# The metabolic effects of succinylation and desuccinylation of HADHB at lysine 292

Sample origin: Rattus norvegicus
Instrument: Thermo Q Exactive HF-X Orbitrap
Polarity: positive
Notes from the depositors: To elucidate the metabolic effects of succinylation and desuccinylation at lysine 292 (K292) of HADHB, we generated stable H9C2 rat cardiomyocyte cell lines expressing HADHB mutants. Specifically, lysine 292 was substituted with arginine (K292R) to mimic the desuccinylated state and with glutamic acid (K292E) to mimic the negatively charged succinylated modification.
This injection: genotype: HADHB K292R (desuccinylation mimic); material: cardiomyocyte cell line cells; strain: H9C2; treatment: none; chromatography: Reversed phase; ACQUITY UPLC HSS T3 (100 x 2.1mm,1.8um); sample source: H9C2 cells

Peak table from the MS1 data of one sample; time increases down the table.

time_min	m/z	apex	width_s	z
0.19	102.536	1.6e6	23	-
0.23	85.051	8.1e5	7	-
0.27	85.051	9.6e5	9	-
0.29	101.072	2.5e6	3	-
0.38	85.051	8.4e5	14	-
0.39	80.050	9.6e6	16	-
0.39	228.196	7.5e5	26	-
0.45	75.064	5.3e6	14	-
0.57	82.014	3.3e6	3	-
0.57	152.995	1.5e6	7	-
0.58	100.025	8.2e6	5	-
0.58	141.051	5.2e6	5	-
0.58	164.067	4.8e6	5	1
0.58	125.038	4.4e6	5	-
0.58	124.041	3.3e6	5	-
0.58	103.050	2.8e6	5	-
0.58	206.077	2.0e6	5	-
0.58	124.548	2.0e6	5	-
0.58	98.550	1.6e6	5	-
0.58	118.035	1.6e6	4	-
0.58	222.000	1.5e6	4	-
0.58	160.045	1.5e6	5	-
0.58	95.546	1.4e6	5	-
0.58	138.028	1.4e6	4	-
0.58	203.007	1.3e6	3	-
0.58	134.045	1.1e6	3	-
0.59	124.024	7.3e6	5	1
0.59	83.536	6.9e6	5	-
0.59	225.071	5.9e6	5	-
0.59	83.038	5.0e6	6	-
0.59	229.099	4.4e6	4	-
0.59	202.056	3.8e6	6	-
0.59	132.077	2.7e6	7	-
0.59	144.032	2.1e6	5	-
0.59	377.676	2.0e6	3	-
0.59	119.019	2.0e6	5	-
0.59	458.702	1.8e6	4	-
0.59	343.144	1.5e6	4	-
0.59	161.029	1.4e6	3	-
0.59	251.160	1.4e6	5	-
